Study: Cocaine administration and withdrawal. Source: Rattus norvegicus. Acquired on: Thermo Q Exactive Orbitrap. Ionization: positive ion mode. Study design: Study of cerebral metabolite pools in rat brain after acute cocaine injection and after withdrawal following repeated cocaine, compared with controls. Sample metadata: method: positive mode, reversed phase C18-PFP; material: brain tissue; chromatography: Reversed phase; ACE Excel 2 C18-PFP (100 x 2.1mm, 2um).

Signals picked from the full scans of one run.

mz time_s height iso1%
624.6 181 4.2e4 -
658.4 181 3.6e4 -
617.9 181 3.6e4 -
352.3 181 3.4e4 -
556.9 181 3.3e4 -
698.1 181 3.2e4 -
478.0 181 3.2e4 -
971.4 181 1.2e5 -
650.8 181 6.4e4 -
808.7 181 5.9e4 -
674.6 181 5.0e4 -
755.4 181 4.9e4 -
726.0 181 4.8e4 -
652.9 181 4.2e4 -
253.3 181 3.4e4 -
912.4 181 3.4e4 -
972.4 182 1.4e5 -
801.9 182 7.7e4 -
841.3 182 6.3e4 -
747.3 182 6.2e4 -
795.8 182 5.6e4 -
633.6 182 5.2e4 -
559.8 182 4.6e4 -
887.1 182 4.3e4 -
626.4 182 3.9e4 -
694.4 182 3.6e4 -
865.4 182 3.0e4 -
793.3 182 1.4e5 -
811.7 182 9.5e4 -
279.2 182 7.5e4 -
544.5 182 6.8e4 -
711.3 182 6.3e4 -
606.9 182 5.9e4 -
597.9 182 5.7e4 -
280.3 182 4.9e4 -
915.8 182 4.5e4 -
745.3 182 4.3e4 -
609.8 182 4.3e4 -
675.1 182 3.9e4 -
756.6 182 3.8e4 -
648.0 182 3.6e4 -
611.1 182 3.5e4 -
859.2 182 3.5e4 -
660.9 182 3.3e4 -
248.2 182 3.2e4 -
625.3 182 3.0e4 -
572.5 183 4.5e4 -
739.9 183 4.5e4 -
856.6 183 4.3e4 -
943.2 183 4.0e4 -
328.0 183 3.7e4 -
816.6 183 3.7e4 -
889.4 183 3.3e4 -
678.6 183 1.3e5 -
211.2 183 8.0e4 -
346.3 183 7.8e4 -
216.2 183 6.2e4 -
990.2 183 5.9e4 -
347.3 183 5.6e4 -
571.5 183 5.4e4 -
808.1 183 5.3e4 -
628.2 183 5.1e4 -
657.7 183 4.3e4 -
608.3 183 4.3e4 -
779.0 183 4.1e4 -
926.3 183 4.1e4 -
757.2 183 4.0e4 -
273.3 183 3.9e4 -
986.1 183 3.8e4 -
554.5 183 3.7e4 -
836.6 183 3.6e4 -
348.3 183 3.3e4 -
630.0 183 3.3e4 -
225.2 183 3.2e4 -
948.8 183 3.1e4 -
692.5 183 6.1e4 -
897.2 183 6.0e4 -
759.7 183 5.7e4 -
681.1 183 5.5e4 -
838.2 183 5.0e4 -
718.3 183 4.7e4 -
647.0 183 4.0e4 -
967.8 183 3.9e4 -
802.7 183 3.5e4 -
659.4 183 3.1e4 -
358.4 183 3.0e4 -
743.3 184 1.4e5 -
897.9 184 1.4e5 -
762.6 184 6.3e4 63
708.1 184 5.7e4 -
938.9 184 5.1e4 58
903.8 184 3.4e4 -
944.3 184 3.2e4 -
692.9 184 3.1e4 -
674.0 184 1.3e5 -
760.2 184 9.2e4 -
789.8 184 6.8e4 -
804.9 184 6.5e4 69
703.1 184 5.8e4 -
799.4 184 4.8e4 -
